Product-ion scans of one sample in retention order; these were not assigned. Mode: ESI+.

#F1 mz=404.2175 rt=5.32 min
mass_to_charge = [69.0362,83.0516,85.0301,93.0727,103.0568,105.0369,105.0728,106.0770,111.0471,119.0503,121.0678,122.0713,129.0572,144.0288,147.0702,153.0382,155.0042,203.0296,221.0373];
intensity = [6.3,3.1,5.7,22.1,2.9,4.2,100.0,7.7,7.5,4.1,95.8,11.8,13.4,3.1,8.5,3.4,3.0,2.9,3.2];

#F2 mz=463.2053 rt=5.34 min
mass_to_charge = [149.0598,233.0858,261.1055,347.1195,348.1264,461.2066,461.2915,463.2050];
intensity = [2.4,4.0,1.4,19.9,5.1,2.1,4.1,100.0];

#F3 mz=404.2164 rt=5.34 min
mass_to_charge = [93.0732,105.0529,105.0728,106.0751,111.0493,119.0515,121.0692,122.0710,129.0585,147.0678,149.0627,215.0263,295.0975,305.1752,345.2047];
intensity = [10.3,11.6,77.3,5.7,9.7,6.2,100.0,7.4,20.0,14.1,5.4,5.7,5.1,5.2,6.7];

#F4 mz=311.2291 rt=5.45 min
mass_to_charge = [93.0764,95.0891,105.0356,105.0740,107.0868,109.1064,119.0526,121.1038,131.0889,137.0615,137.0988,141.0758,147.0462,149.0627,161.1346,162.0715,207.0850,209.1223,215.0261,223.0791,235.0808,309.2137];
intensity = [4.9,8.0,43.5,7.0,7.9,6.4,10.3,9.5,5.5,6.5,4.6,6.2,6.1,100.0,5.1,4.8,4.7,6.6,5.2,4.7,10.9,5.8];

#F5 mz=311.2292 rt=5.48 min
mass_to_charge = [81.0733,95.0882,105.0366,117.0733,119.0523,131.0864,147.0439,149.0631,149.1004,151.1148,163.1141,165.0956,171.1237,215.0311];
intensity = [7.0,4.9,53.6,5.6,18.5,7.9,6.8,100.0,6.5,5.7,6.8,6.9,5.7,6.6];

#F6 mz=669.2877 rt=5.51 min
mass_to_charge = [227.1477,253.1648,335.1981,351.2195,352.2285,353.2087,354.2101,355.2515,359.1527,369.1772,371.2196,372.2240,373.2239,389.2296,489.2195,549.2471,550.2504,609.2642,610.2650,667.3347,667.4493,669.2880];
intensity = [8.1,7.2,11.1,10.5,9.5,34.5,10.6,11.8,7.9,7.1,100.0,16.0,7.3,9.6,9.5,34.3,13.2,47.8,12.6,22.2,6.9,69.5];

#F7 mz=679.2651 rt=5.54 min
mass_to_charge = [335.2277,337.0558,337.1111,338.1168,339.1112,349.1510,351.1710,351.2153,363.1512,363.2166,365.1441,366.1494,366.2048,367.1448,367.1872,367.2202,371.2187,385.1967,386.2025,676.3976,677.3135,677.4466];
intensity = [1.9,1.6,43.5,7.5,1.6,1.5,1.6,2.9,1.9,2.2,100.0,20.8,1.6,2.6,3.1,3.0,2.4,13.0,1.5,2.0,1.6,4.4];

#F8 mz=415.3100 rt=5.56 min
mass_to_charge = [133.1017,149.0648,413.2340,413.2969,415.3128];
intensity = [4.0,9.5,4.0,7.9,100.0];

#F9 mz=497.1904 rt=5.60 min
mass_to_charge = [95.0877,133.0880,159.1201,215.0235,233.0831,234.0817,261.1145,277.0750,283.1778,285.0708,381.1024,494.2895,495.2125,495.2914,497.1879];
intensity = [2.6,4.2,2.4,2.5,9.2,2.7,35.1,3.9,3.1,3.2,6.5,2.8,3.2,4.2,100.0];

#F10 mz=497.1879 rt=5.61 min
mass_to_charge = [105.0355,119.0872,125.0975,147.1180,149.1407,177.1181,209.1181,233.0472,233.0859,234.0838,261.1167,262.1171,277.0732,283.1821,305.1057,381.1013,382.1013,495.2120,495.3016,497.1890];
intensity = [1.5,1.5,1.6,1.8,1.8,1.6,1.6,1.8,9.8,1.6,18.6,2.5,2.2,2.3,2.0,6.9,2.2,2.8,4.0,100.0];

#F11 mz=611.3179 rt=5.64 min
mass_to_charge = [149.0642,189.1151,190.1173,211.0978,213.1157,227.1326,261.1169,262.1179,267.1609,297.1431,337.1114,365.1366,373.1695,399.0921,423.2022,424.2197,437.2236,439.2578,553.2689,608.3616,609.3224,611.3162];
intensity = [3.6,2.2,2.3,4.8,2.6,5.1,2.6,3.9,3.8,2.2,7.3,7.0,2.8,3.3,16.8,4.6,12.1,2.8,2.3,2.3,4.5,100.0];

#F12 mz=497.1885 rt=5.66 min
mass_to_charge = [89.0613,105.0366,123.1223,133.0910,139.0765,149.0625,155.0687,157.0857,215.0301,233.0835,234.0859,261.1152,262.1175,277.0697,305.1062,381.0088,381.1021,382.1068,383.1095,495.2635,497.1885];
intensity = [1.2,1.0,0.6,0.7,0.6,1.3,0.5,1.5,0.7,30.6,3.7,5.7,1.2,1.0,1.5,0.5,29.7,6.8,0.9,0.7,100.0];

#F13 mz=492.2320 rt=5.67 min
mass_to_charge = [105.0379,149.0264,149.0624,150.0650,163.0780,193.0888,233.0843,261.1183,381.1008,489.2913,490.2951];
intensity = [19.5,9.6,100.0,8.8,11.0,7.5,47.0,3.9,54.9,10.8,6.4];

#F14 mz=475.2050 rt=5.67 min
mass_to_charge = [93.0707,105.0370,125.0621,149.0255,149.0630,150.0637,163.0801,193.0910,233.0836,257.1006,261.1169,262.1183,355.2227,361.1316,411.3366,415.2005,429.3478,473.2596,473.3207];
intensity = [4.1,12.3,4.6,8.1,100.0,5.1,9.6,7.8,4.0,7.7,9.6,6.0,6.1,8.7,4.8,8.6,14.1,6.7,10.0];

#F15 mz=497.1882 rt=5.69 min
mass_to_charge = [89.0620,125.1008,129.0542,133.0901,150.0644,151.1163,157.0880,163.0788,215.0232,233.0827,234.0849,261.0598,261.1144,262.1157,277.0736,278.0777,305.0989,375.1476,381.1025,382.1053,495.3009,497.1881];
intensity = [0.9,0.8,6.1,1.2,0.8,0.7,0.7,0.8,0.8,25.4,2.6,0.7,6.2,1.0,10.8,1.6,1.0,2.8,19.4,5.2,0.9,100.0];

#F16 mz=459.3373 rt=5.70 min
mass_to_charge = [149.0632,247.0966,457.2641,457.3272,459.3390];
intensity = [6.0,3.5,4.1,20.2,100.0];

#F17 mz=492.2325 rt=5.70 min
mass_to_charge = [105.0378,129.0518,149.0292,149.0618,150.0665,163.0782,233.0796,261.1096,277.0750,304.1534,334.1070,375.1472,381.1030,489.2532,489.2875,489.3384,490.3085];
intensity = [37.4,9.8,21.7,100.0,11.0,64.3,39.6,15.8,20.7,9.4,12.0,19.1,41.8,14.6,17.1,16.2,10.7];

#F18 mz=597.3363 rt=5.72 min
mass_to_charge = [121.1054,125.0976,133.0898,149.0595,171.1084,211.0962,227.1351,283.1702,317.1825,337.1029,387.2477,407.0688,409.1846,409.2261,410.2350,415.2433,437.2267,438.2250,593.8819,594.3367,595.3549,597.3368];
intensity = [2.1,1.7,2.2,1.8,1.6,3.3,4.7,1.8,1.6,2.2,3.9,4.6,2.0,19.6,4.7,2.4,8.0,3.1,1.6,1.7,16.4,100.0];

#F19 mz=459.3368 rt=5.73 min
mass_to_charge = [149.0606,175.1172,261.1116,457.2349,457.2685,457.3224,459.3370];
intensity = [3.0,3.3,4.0,3.8,4.4,24.1,100.0];

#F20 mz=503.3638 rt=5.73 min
mass_to_charge = [109.1038,197.0145,233.0814,261.1134,262.1232,317.1308,317.1775,399.1614,417.1724,501.3050,501.3493,503.3633];
intensity = [4.1,3.6,3.3,8.1,3.8,3.1,13.8,3.3,3.5,10.1,24.9,100.0];

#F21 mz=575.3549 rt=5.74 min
mass_to_charge = [125.0996,153.0943,171.1049,189.1158,227.1321,245.1429,261.1140,262.1178,335.2276,337.1110,338.1154,365.1451,366.1488,369.2371,387.2445,388.2470,397.2338,415.2392,539.3314,557.3493,573.3198,573.3727];
intensity = [21.7,9.9,15.8,34.6,36.0,13.5,66.6,10.1,5.5,100.0,21.8,16.8,3.7,13.2,22.3,6.5,4.5,11.9,7.7,6.6,6.7,3.4];

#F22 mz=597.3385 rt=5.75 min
mass_to_charge = [105.0366,125.0997,133.0875,189.1181,211.0747,211.0946,227.1315,245.1383,263.0837,267.1232,267.1582,337.1152,369.1944,389.1828,407.0637,409.2233,410.2314,413.2252,437.2261,594.3389,595.3558,597.3355];
intensity = [4.8,7.6,3.9,4.0,5.5,6.2,10.5,3.6,3.5,3.7,4.8,6.1,4.7,4.0,5.4,16.7,4.3,5.1,7.3,4.8,39.5,100.0];

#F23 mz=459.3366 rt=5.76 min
mass_to_charge = [149.0639,291.1259,457.2639,457.3221,459.3380];
intensity = [4.3,4.6,7.2,28.2,100.0];

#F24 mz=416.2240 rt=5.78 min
mass_to_charge = [91.0584,105.0347,107.0883,119.0877,120.0907,135.0821,147.1203,209.1245,413.2859,414.3023];
intensity = [7.0,5.2,13.5,100.0,9.0,15.9,4.5,3.3,14.5,5.6];

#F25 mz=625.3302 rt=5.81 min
mass_to_charge = [211.0977,227.1330,351.9678,393.9784,413.9851,415.9800,437.2230,438.2251,455.9940,476.0026,477.9981,540.0168,541.0150,558.0248,559.0300,622.0403,623.0430,625.3314];
intensity = [1.3,1.2,1.1,2.3,1.8,1.8,5.5,1.8,2.3,2.7,4.4,10.9,1.8,4.3,1.1,100.0,27.1,23.5];

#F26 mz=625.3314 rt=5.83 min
mass_to_charge = [331.9609,351.9647,393.9793,413.9849,415.9797,437.2220,455.9946,476.0012,477.9984,540.0163,541.0188,558.0275,622.0402,623.0436,625.3320];
intensity = [1.2,1.1,2.8,1.7,1.4,2.9,2.2,2.6,4.2,11.6,1.7,4.3,100.0,26.4,11.8];

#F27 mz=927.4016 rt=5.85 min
mass_to_charge = [247.1561,305.1954,306.1984,365.2166,366.2233,425.2418,426.2495,485.2656,486.2714,507.2501,613.3046,627.2941,687.3151,747.3286,748.3404,807.3560,808.3640,809.3727,867.3804,868.3845,869.3870,927.4010];
intensity = [1.0,2.0,1.1,3.4,2.4,3.5,1.4,1.0,0.9,1.0,0.9,1.0,2.9,4.1,1.4,8.9,4.6,1.2,25.2,11.5,3.7,100.0];

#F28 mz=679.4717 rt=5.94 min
mass_to_charge = [335.2229,336.2273,337.1110,337.2418,338.1157,351.1761,363.1289,363.2169,363.2486,365.1428,365.2040,365.2328,366.1477,367.1597,367.2171,368.2181,369.1860,385.2036,677.3245,677.3975,677.4562,679.4727];
intensity = [4.9,2.1,46.2,2.7,12.4,1.9,4.2,3.1,2.1,90.0,4.3,3.4,25.4,6.4,20.7,3.5,3.3,4.0,2.9,4.0,11.8,100.0];

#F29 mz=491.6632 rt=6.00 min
mass_to_charge = [105.0354,106.0391,149.0618,150.0653,160.9927,179.0043,197.0149,215.0256,267.0581,273.0812,285.0684,334.1011,335.1039,336.0998,345.0694,371.0862,372.0884,389.0968,390.1020,475.1141,476.1172,477.1206];
intensity = [29.1,2.2,50.0,5.5,1.2,2.9,5.7,9.4,5.6,2.6,7.6,100.0,12.6,2.2,3.3,11.4,2.4,8.5,1.6,26.3,7.7,1.7];

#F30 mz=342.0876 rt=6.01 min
mass_to_charge = [77.0417,95.0517,105.0356,106.0391,148.9895,149.0618,150.0652,150.9865,163.0777,168.9966,177.0020,194.9775,195.0133,212.9871,220.9933,230.9972,239.0035,257.0128,265.0143,283.0300,284.0322,285.0308];
intensity = [2.5,5.3,100.0,7.6,2.2,65.2,6.8,18.1,9.1,9.6,3.8,3.4,10.8,19.9,3.4,6.6,22.9,3.4,6.2,21.8,2.2,3.8];

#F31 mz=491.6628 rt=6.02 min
mass_to_charge = [105.0354,106.0389,149.0619,150.0652,160.9927,179.0046,197.0151,215.0259,267.0580,273.0807,285.0689,334.1010,335.1038,336.0992,345.0702,371.0859,372.0905,389.0973,390.0998,475.1138,476.1180,477.1195];
intensity = [29.7,2.2,52.3,5.4,1.3,3.7,5.8,10.9,5.6,2.3,8.7,100.0,12.6,2.2,3.4,12.4,2.4,9.4,1.7,27.3,7.9,1.7];

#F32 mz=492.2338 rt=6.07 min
mass_to_charge = [105.0354,106.0390,149.0618,150.0652,179.0048,197.0148,215.0259,249.0468,267.0579,273.0824,285.0694,334.1010,335.1039,336.0985,345.0697,371.0862,372.0898,389.0969,390.0994,475.1140,476.1174,477.1174];
intensity = [30.6,2.2,55.1,5.1,3.1,5.4,10.9,1.3,5.6,2.4,8.7,100.0,10.0,3.0,3.2,12.2,2.1,9.1,1.7,27.0,6.8,1.3];

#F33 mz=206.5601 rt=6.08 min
mass_to_charge = [56.9709,77.0408,95.0537,105.0364,106.0393,117.0042,150.9898,160.9941,168.9951,179.0054,184.0088,197.0139];
intensity = [8.6,8.2,9.7,100.0,10.8,13.1,13.6,11.5,7.3,35.4,10.7,70.1];

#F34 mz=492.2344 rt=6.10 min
mass_to_charge = [105.0353,106.0390,149.0618,150.0648,160.9928,179.0045,197.0152,215.0258,267.0578,273.0816,285.0688,334.1012,335.1042,336.0984,345.0708,371.0859,372.0904,389.0966,390.0984,475.1139,476.1170,477.1205];
intensity = [31.8,2.2,53.8,5.6,1.4,3.3,6.6,10.5,5.6,2.8,8.8,100.0,10.7,2.7,3.2,11.7,2.2,8.7,1.6,27.1,7.1,1.3];

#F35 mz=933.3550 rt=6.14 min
mass_to_charge = [371.2161,373.2323,451.0449,469.0544,470.0594,619.2346,620.2381,621.2365,622.2338,623.2372,637.2452,638.2471,639.2474,667.3260,669.3410,670.3482];
intensity = [1.8,2.8,1.6,6.7,1.4,100.0,34.4,9.9,1.9,1.5,11.4,3.7,1.5,1.5,4.0,1.3];

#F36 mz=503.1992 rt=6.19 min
mass_to_charge = [99.0445,105.0350,106.0405,149.0621,150.0646,159.0489,163.0771,193.0899,215.0253,261.1084,274.1570,282.0883,285.0685,337.1316,342.0983,355.2183,373.2343,387.0821,501.2566,501.3468];
intensity = [2.8,12.9,1.2,100.0,12.6,1.5,2.1,6.2,1.0,1.0,1.3,6.9,1.5,2.6,1.6,1.2,4.6,1.5,1.7,5.0];

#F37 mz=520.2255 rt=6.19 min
mass_to_charge = [99.0462,105.0351,125.0945,135.1201,149.0621,150.0652,163.0806,184.0768,193.0892,194.0912,233.0823,275.1238,333.0948,333.2074,337.1323,361.2070,373.2304,403.1450,517.2895,517.3276,517.3821,518.3348];
intensity = [2.0,12.7,1.6,1.7,100.0,8.9,2.7,14.5,11.7,1.4,1.6,2.1,1.4,2.2,2.5,1.3,2.3,2.4,2.1,4.8,3.9,2.9];

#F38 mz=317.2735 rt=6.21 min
mass_to_charge = [81.0714,83.0874,95.0874,105.0354,106.0387,109.1040,119.0878,121.1025,123.1186,133.1027,135.1195,137.1351,141.1294,147.1194,149.0620,150.0657,155.1457,161.1355];
intensity = [2.6,1.4,3.8,32.3,1.5,2.5,2.2,1.4,1.6,1.7,1.6,1.1,1.4,2.8,100.0,10.1,1.7,1.3];

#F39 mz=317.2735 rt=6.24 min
mass_to_charge = [81.0728,95.0881,105.0357,106.0387,109.1028,121.1029,123.1183,141.1306,149.0617,150.0654];
intensity = [1.1,2.9,34.6,4.0,2.2,1.1,1.1,1.4,100.0,11.4];

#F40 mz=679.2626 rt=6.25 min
mass_to_charge = [259.0657,321.1734,335.2223,337.1092,337.2389,338.1126,339.1138,339.2551,361.2384,362.2380,363.2574,365.1417,365.2325,366.1446,367.1501,367.2108,367.2878,369.1870,371.2138,383.1771,387.0827,677.4501];
intensity = [1.2,1.0,2.0,49.6,5.1,10.5,2.3,1.4,1.8,1.0,1.1,100.0,3.9,25.7,2.7,1.6,1.1,2.0,1.3,1.1,1.5,4.2];

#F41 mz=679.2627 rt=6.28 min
mass_to_charge = [245.0506,335.2253,337.1091,337.2393,338.1148,338.2460,363.2142,365.1409,365.2056,365.2358,365.2731,366.1433,366.2291,367.1499,367.2191,369.1847,371.2162,387.2095,389.1980,405.0923,677.3737,677.4630];
intensity = [1.6,3.2,50.9,10.6,7.7,1.9,2.0,100.0,1.5,3.1,1.7,24.6,1.7,4.9,3.0,2.8,1.7,1.4,1.5,2.2,1.6,2.2];

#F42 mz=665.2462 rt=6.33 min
mass_to_charge = [247.0885,335.2231,337.1098,337.2417,338.1120,339.1151,351.1252,352.1295,353.1328,367.1831,369.1981,371.2167,373.2321,389.2277,391.2413];
intensity = [1.8,1.8,67.9,1.6,12.6,2.5,100.0,22.8,2.6,1.3,2.3,3.6,3.6,1.4,1.1];

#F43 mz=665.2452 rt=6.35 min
mass_to_charge = [247.0898,335.1314,335.2256,337.1089,337.2392,338.1119,339.1166,351.1256,351.1882,352.1295,353.1315,367.1902,369.1986,371.2166,389.2272,663.4383];
intensity = [1.0,1.7,1.1,72.3,2.1,14.8,1.4,100.0,1.1,21.6,2.8,1.1,1.3,2.5,1.1,1.0];

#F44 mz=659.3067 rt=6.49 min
mass_to_charge = [133.0863,149.0607,289.1200,291.1025,331.1914,333.2088,335.2152,337.1107,338.1111,343.1565,345.1850,346.1864,347.1634,348.1653,349.1640,351.1188,365.1443,366.1402,385.1927,657.3618,657.4328];
intensity = [2.4,3.3,5.0,5.5,2.7,2.9,2.3,30.2,5.8,2.8,100.0,12.9,26.4,6.5,2.5,5.1,3.6,3.3,3.4,2.5,3.7];

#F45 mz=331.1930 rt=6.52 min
mass_to_charge = [105.0352,106.0378,119.0535,149.0613,150.0645,151.0648];
intensity = [27.8,2.5,2.5,100.0,10.4,2.1];

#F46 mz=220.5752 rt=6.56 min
mass_to_charge = [77.0426,95.0522,105.0355,106.0388,117.0036,150.9852,160.9921,168.9973,179.0024,197.0151,198.0182,212.9855,215.0253,216.0277];
intensity = [8.4,9.1,80.9,7.6,5.8,27.3,20.1,14.7,25.7,56.6,5.1,5.4,100.0,4.4];

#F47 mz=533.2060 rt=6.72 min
mass_to_charge = [105.0350,106.0380,163.0769,164.0803,179.0035,197.0144,215.0248,240.0931,301.1120,313.0988,319.0512,359.0833,362.1312,363.1336,381.1049,399.1158,400.1183,503.1429,504.1465,505.1490,521.1537,522.1570];
intensity = [83.9,7.8,100.0,10.8,6.2,9.7,15.6,4.8,34.6,4.8,4.1,5.3,99.6,13.0,15.3,59.8,14.1,94.6,28.7,5.8,36.8,12.8];

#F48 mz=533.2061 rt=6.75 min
mass_to_charge = [105.0348,106.0384,149.0615,163.0770,164.0806,179.0038,197.0138,209.0675,215.0248,240.0922,301.1120,319.0515,362.1312,363.1343,381.1057,399.1154,400.1188,503.1430,504.1464,505.1477,521.1535,522.1576];
intensity = [85.1,7.5,5.9,100.0,11.0,5.9,9.1,5.0,17.5,4.4,34.1,4.8,88.8,11.3,15.5,61.0,13.6,92.5,29.7,5.6,30.5,10.2];

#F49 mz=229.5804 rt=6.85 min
mass_to_charge = [95.0506,105.0369,106.0392,160.9922,179.0048,180.0051,197.0144,198.0190,199.0151,215.0251,216.0264,217.0306];
intensity = [9.9,45.6,4.9,12.9,32.6,3.0,54.7,3.4,3.3,100.0,9.4,3.5];

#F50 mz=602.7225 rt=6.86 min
mass_to_charge = [80.0583,87.0466,89.0621,102.0695,121.0667,124.0842,133.0889,144.0792,147.0833,163.0791,165.0953,177.1153,247.2113,261.1162,291.2371,365.1438,366.1469,407.2144,425.3529,451.2417,495.2666,600.3840];
intensity = [5.8,6.1,25.4,12.8,20.6,20.3,44.7,7.4,10.4,6.7,7.2,23.6,23.1,26.7,13.5,100.0,23.9,11.5,7.2,15.1,9.9,7.8];

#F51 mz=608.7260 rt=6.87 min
mass_to_charge = [89.0621,102.0697,121.0670,124.0828,133.0885,144.0788,147.0842,163.0799,165.0956,166.0943,177.1158,221.1449,247.2106,267.1634,291.2364,363.1871,365.1445,407.2151,451.2369,495.2657,605.4366,606.4377];
intensity = [26.2,7.8,16.5,11.0,35.5,14.6,8.7,6.5,6.8,10.2,21.8,6.7,20.5,5.9,12.1,6.6,5.5,15.2,12.5,9.0,100.0,50.4];

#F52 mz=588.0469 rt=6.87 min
mass_to_charge = [89.0625,102.0697,121.0672,124.0830,133.0887,144.0799,146.0967,147.0828,163.0775,165.0943,166.0952,177.1154,242.2899,243.2924,247.2111,291.2375,363.1859,407.2137,451.2375,495.2661,539.2966,585.4122];
intensity = [54.3,24.7,48.5,30.6,100.0,14.7,15.2,21.4,9.6,20.2,11.2,34.6,39.9,19.1,54.0,23.2,13.6,29.6,32.5,29.2,9.7,17.0];

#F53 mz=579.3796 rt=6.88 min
mass_to_charge = [80.0564,87.0473,89.0622,102.0704,121.0683,124.0834,133.0887,144.0799,146.0946,147.0841,165.0949,166.0935,177.1164,188.1077,247.2110,291.2391,363.1839,407.2085,451.2358,495.2652,539.2990,577.3955];
intensity = [13.4,11.8,42.6,19.0,50.7,27.0,100.0,20.4,13.0,15.4,10.8,19.0,53.7,14.7,46.5,24.7,17.1,31.8,33.5,21.2,10.7,13.4];

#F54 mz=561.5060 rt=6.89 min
mass_to_charge = [89.0632,95.0897,102.0712,109.1049,121.0688,124.0850,133.0909,177.1182,247.2133,293.2577,307.2709,321.2893,405.3866,407.2187,419.4017,433.4163,449.3773,451.2461,463.3954,543.4962,559.4025,561.5065];
intensity = [11.9,5.7,6.0,6.7,18.5,6.7,16.7,7.7,9.8,6.4,10.6,7.5,7.2,6.7,8.2,5.5,6.7,7.8,5.8,12.0,6.8,100.0];

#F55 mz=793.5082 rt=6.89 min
mass_to_charge = [89.0631,102.0711,121.0698,124.0841,133.0901,144.0810,146.0981,147.0845,155.1045,165.0958,166.0965,177.1178,188.1089,221.1449,247.2141,291.2422,407.2180,451.2463,790.4874,791.0012,791.5080,793.4999];
intensity = [4.3,2.3,2.3,2.5,11.9,4.2,1.8,1.6,1.8,2.0,3.1,7.7,2.5,2.5,6.9,7.4,2.4,3.5,7.8,9.9,5.2,100.0];

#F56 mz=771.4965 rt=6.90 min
mass_to_charge = [89.0631,121.0693,124.0844,133.0900,144.0809,147.0852,165.0970,166.0960,175.1018,177.1171,221.1463,247.2136,291.2410,407.2166,427.1203,451.2483,495.2733,768.4774,768.9839,769.4919,769.9922,771.4860];
intensity = [4.5,2.9,2.6,12.8,3.2,2.0,2.3,3.5,1.9,7.6,2.4,8.2,7.2,2.4,2.2,2.8,1.9,7.4,8.2,5.0,2.2,100.0];

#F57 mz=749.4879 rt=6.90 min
mass_to_charge = [89.0630,102.0714,121.0692,124.0849,133.0901,144.0816,146.0993,155.1045,165.0966,166.0963,177.1184,221.1444,247.2136,248.2165,291.2408,407.2181,451.2446,495.2746,746.4627,746.9663,747.4752,747.9726];
intensity = [41.4,18.0,27.5,21.6,100.0,25.0,18.3,17.2,18.7,29.3,54.9,15.2,57.6,14.8,57.4,22.0,22.8,14.7,67.6,62.0,36.6,14.0];

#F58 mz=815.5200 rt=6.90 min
mass_to_charge = [89.0632,121.0693,133.0906,144.0824,147.0865,165.0958,166.0952,177.1173,188.1099,210.1236,221.1473,247.2137,248.2159,291.2427,292.2447,407.2191,451.2469,495.2740,812.5024,813.0130,813.5196,815.5131];
intensity = [3.9,1.8,10.9,4.0,1.6,1.7,4.0,5.8,1.5,1.9,1.8,7.6,1.8,6.1,1.5,2.1,3.1,2.1,8.0,9.3,7.7,100.0];

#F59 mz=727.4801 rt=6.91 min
mass_to_charge = [89.0641,102.0722,121.0700,124.0855,133.0914,144.0836,146.0999,147.0876,155.1064,165.0975,166.0971,177.1196,221.1472,247.2160,291.2437,407.2225,451.2505,495.2776,724.4570,724.9600,725.4666,725.9669];
intensity = [44.0,19.2,37.8,20.5,100.0,21.0,13.2,15.5,17.4,20.1,19.3,54.9,16.7,65.8,53.2,20.3,22.8,12.8,72.1,54.9,29.9,13.5];

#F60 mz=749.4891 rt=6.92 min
mass_to_charge = [89.0641,121.0703,124.0861,133.0914,144.0827,147.0863,165.0983,166.0975,177.1198,188.1107,221.1487,247.2156,248.2181,291.2437,407.2208,451.2485,495.2756,746.4697,746.9755,747.4841,747.9875,749.4788];
intensity = [4.3,2.6,2.2,11.2,3.1,1.8,1.9,2.8,6.4,2.0,1.8,6.9,1.6,5.6,2.3,2.8,1.8,9.2,7.8,3.8,1.9,100.0];

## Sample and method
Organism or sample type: Homo sapiens
MS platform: maXis
Preparation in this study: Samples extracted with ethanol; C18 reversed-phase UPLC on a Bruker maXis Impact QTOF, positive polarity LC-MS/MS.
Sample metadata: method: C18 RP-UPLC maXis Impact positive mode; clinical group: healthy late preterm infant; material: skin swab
